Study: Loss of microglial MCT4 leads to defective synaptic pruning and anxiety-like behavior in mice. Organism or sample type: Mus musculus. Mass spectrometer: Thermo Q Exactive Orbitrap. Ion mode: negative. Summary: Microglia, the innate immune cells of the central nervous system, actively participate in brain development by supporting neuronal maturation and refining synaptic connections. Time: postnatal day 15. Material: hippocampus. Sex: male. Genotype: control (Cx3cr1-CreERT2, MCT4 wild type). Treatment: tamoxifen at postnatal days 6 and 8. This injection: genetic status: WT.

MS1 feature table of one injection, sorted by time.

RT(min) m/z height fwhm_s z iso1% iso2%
3.70 132.030 2.8e4 6 - - -
3.70 148.061 2.8e4 11 - - -
3.70 212.093 2.7e4 16 - - -
3.70 188.093 2.7e4 11 - - -
3.70 189.077 2.7e4 9 - - -
3.70 237.089 2.6e4 32 - - -
3.70 200.057 2.6e4 12 - - -
3.70 116.922 2.6e4 11 - - -
3.70 160.025 2.5e4 5 - - -
3.70 175.025 2.4e4 6 - - -
3.70 67.029 2.4e4 8 - - -
3.70 98.011 2.4e4 8 - - -
3.70 223.073 2.3e4 6 - - -
3.70 227.104 2.3e4 33 - - -
3.70 135.019 2.2e4 9 - - -
3.70 162.066 2.2e4 32 - - -
3.70 151.025 2.2e4 6 - - -
3.70 114.008 2.1e4 6 - - -
3.70 137.045 2.1e4 11 - - -
3.70 190.072 2.1e4 8 - - -
3.70 160.050 2.0e4 32 - - -
3.70 84.008 2.0e4 19 - - -
3.70 129.032 1.9e4 11 - - -
3.70 239.104 1.9e4 9 - - -
3.70 226.084 1.9e4 5 - - -
3.70 177.041 1.9e4 6 - - -
3.70 425.185 1.8e4 10 - - -
3.70 85.003 1.8e4 5 - - -
3.70 125.034 1.8e4 19 - - -
3.70 162.030 1.7e4 6 - - -
3.70 190.036 1.6e4 6 - - -
3.70 204.088 1.6e4 9 - - -
3.70 128.024 1.6e4 6 - - -
3.70 105.032 1.6e4 11 - - -
3.70 166.015 1.6e4 6 - - -
3.70 229.084 1.5e4 11 - - -
3.70 266.116 1.5e4 9 - - -
3.70 140.009 1.5e4 4 - - -
3.70 126.030 1.4e4 17 - - -
3.70 140.045 1.4e4 19 - - -
3.70 152.045 1.3e4 5 - - -
3.70 187.025 1.3e4 8 - - -
3.70 191.093 1.2e4 15 - - -
3.70 176.093 1.2e4 8 - - -
3.70 641.570 1.2e4 4 - - -
3.70 228.088 1.2e4 32 - - -
3.70 264.100 1.1e4 9 - - -
3.70 208.062 1.1e4 11 - - -
3.70 243.099 1.1e4 8 - - -
3.70 197.046 1.1e4 12 - - -
3.70 214.109 1.1e4 16 - - -
3.70 235.073 1.1e4 5 - - -
3.70 251.105 1.0e4 14 - - -
3.70 176.045 9.8e3 10 - - -
3.70 167.020 9.5e3 13 - - -
3.70 77.013 9.3e3 15 - - -
3.70 123.006 9.3e3 6 - - -
3.70 216.052 9.1e3 6 - - -
3.70 139.050 9.1e3 6 - - -
3.70 180.077 9.0e3 2 - - -
3.70 164.082 8.2e3 7 - - -
3.70 237.053 7.9e3 5 - - -
3.70 254.116 7.8e3 10 - - -
3.70 239.068 7.5e3 5 - - -
3.70 98.023 5.2e4 10 - - -
3.70 128.011 3.0e4 12 - - -
3.70 129.044 8.6e3 13 - - -
3.73 130.930 3.0e4 1 - - -
3.73 248.080 2.8e4 2 - - -
3.73 158.870 2.6e4 4 - - -
3.73 160.867 2.4e4 2 - - -
3.73 180.033 2.3e4 4 - - -
3.73 342.176 1.7e4 28 - - -
3.73 136.862 1.5e4 8 - - -
3.73 703.598 1.5e4 5 - - -
3.73 149.904 1.0e4 3 - - -
3.73 618.484 8.3e3 5 - - -
3.74 305.197 7.5e4 28 - - -
3.74 207.105 7.2e4 3 - - -
3.74 137.939 7.0e4 2 - - -
3.74 87.007 5.8e4 9 - - -
3.74 687.578 5.4e4 3 1 44 -
3.74 245.103 5.3e4 3 - - -
3.74 143.070 5.1e4 5 - - -
3.74 241.011 4.5e4 2 - - -
3.74 467.286 4.3e4 6 1 29 -
3.74 453.271 2.8e4 2 - - -
3.74 97.064 2.1e4 6 - - -
3.74 169.086 1.3e4 3 - - -
3.74 239.092 1.3e4 2 - - -
3.74 111.007 1.2e4 3 - - -
3.74 164.034 1.2e4 2 - - -
3.74 276.053 1.1e4 17 - - -
3.74 155.978 8.5e3 3 - - -
3.74 215.092 1.0e5 3 - - -
3.74 92.926 9.9e4 3 - - -
3.74 231.087 8.0e4 3 - - -
3.74 285.083 7.5e4 3 - - -
3.74 94.924 7.5e4 3 - - -
3.74 790.561 6.5e4 3 1 49 -
3.74 277.051 5.9e4 28 - - -
3.74 818.591 5.9e4 3 1 41 -
3.74 130.956 5.6e4 3 - - -
3.74 201.076 5.6e4 3 - - -
3.74 804.575 4.4e4 2 - - -
3.74 844.606 4.2e4 2 1 56 -
3.74 776.543 4.2e4 2 - - -
3.74 137.034 3.8e4 3 - - -
3.74 273.134 3.8e4 3 - - -
3.74 540.330 3.8e4 4 - - -
3.74 200.985 3.6e4 2 - - -
3.74 742.539 3.6e4 2 1 44 -
3.74 173.056 3.4e4 1 - - -
3.74 229.108 3.3e4 3 - - -
3.74 257.103 3.1e4 3 - - -
3.74 736.492 3.1e4 2 - - -
3.74 273.098 2.8e4 3 - - -
3.74 579.357 2.8e4 2 - - -
3.74 187.061 2.8e4 12 - - -
3.74 834.502 2.8e4 2 1 37 -
3.74 830.591 2.7e4 2 - - -
3.74 761.581 2.7e4 4 - - -
3.74 816.575 2.6e4 3 - - -
3.74 568.361 2.5e4 4 - - -
3.74 802.559 2.4e4 2 - - -
3.74 716.524 2.3e4 2 - - -
3.74 365.164 2.2e4 4 - - -
3.74 213.076 2.2e4 4 - - -
3.74 231.123 2.2e4 2 - - -
3.74 243.087 2.2e4 2 - - -
3.74 411.169 2.1e4 2 - - -
3.74 301.129 2.1e4 2 - - -
3.74 289.129 2.1e4 2 - - -
3.74 287.113 2.1e4 3 - - -
3.74 174.886 2.1e4 2 - - -
3.74 227.092 2.0e4 2 - - -
3.74 241.108 2.0e4 3 - - -
3.74 271.119 2.0e4 3 - - -
3.74 566.346 1.9e4 2 - - -
3.74 882.528 1.9e4 3 - - -
3.74 315.145 1.9e4 3 - - -
3.74 112.014 1.9e4 2 - - -
3.74 331.140 1.8e4 2 - - -
3.74 255.087 1.8e4 2 - - -
3.74 229.071 1.7e4 2 - - -
3.74 285.134 1.7e4 2 - - -
3.74 125.059 1.6e4 3 - - -
3.74 99.044 1.5e4 9 - - -
3.74 329.160 1.4e4 2 - - -
3.74 219.087 1.4e4 1 - - -
3.74 240.081 1.3e4 2 - - -
3.74 345.155 1.2e4 2 - - -
3.74 199.061 1.2e4 13 - - -
3.74 261.098 1.1e4 2 - - -
3.74 421.148 1.1e4 4 - - -
3.74 283.119 9.7e3 2 - - -
3.74 227.041 9.2e3 5 - - -
3.74 241.217 9.0e3 6 - - -
3.74 303.145 8.3e3 2 - - -
3.75 162.841 9.4e4 2 - - -
3.75 164.839 8.7e4 2 - - -
3.75 259.118 4.6e4 3 - - -
3.75 153.867 4.4e4 3 - - -
3.75 242.985 3.5e4 14 - - -
3.75 199.097 3.3e4 3 - - -
3.75 161.912 3.3e4 4 - - -
3.75 169.833 3.0e4 2 - - -
3.75 243.123 2.9e4 3 - - -
3.75 257.139 2.4e4 3 - - -
3.75 536.380 1.2e4 2 - - -
3.75 96.921 1.0e4 2 - - -
3.76 173.081 9.9e4 2 - - -
3.76 102.955 8.2e4 2 - - -
3.76 210.931 7.6e4 2 - - -
3.76 135.970 5.1e4 2 - - -
3.76 130.943 5.1e4 1 - - -
3.76 119.946 4.6e4 1 - - -
3.77 167.833 1.0e5 3 - - -
3.77 201.112 9.6e4 2 - - -
3.77 129.054 9.5e4 4 - - -
3.77 215.128 6.8e4 2 - - -
3.77 212.925 6.7e4 3 - - -
3.77 192.958 6.7e4 2 - - -
3.77 271.940 5.4e4 2 - - -
3.77 168.988 5.0e4 3 - - -
3.77 71.012 4.8e4 3 - - -
3.77 157.086 3.8e4 4 - - -
3.77 142.974 3.6e4 2 - - -
3.77 105.959 3.3e4 3 - - -
3.77 100.966 1.0e5 2 - - -
3.77 324.872 9.8e4 1 - - -
3.77 214.921 9.7e4 2 - - -
3.77 214.832 9.4e4 1 - - -
3.77 129.018 9.2e4 3 - - -
3.77 75.007 8.6e4 4 - - -
3.77 522.782 8.0e4 1 - - -
3.77 171.102 7.6e4 2 - - -
3.77 213.149 7.0e4 2 - - -
3.77 174.991 7.0e4 3 - - -
3.77 383.876 6.7e4 1 - - -
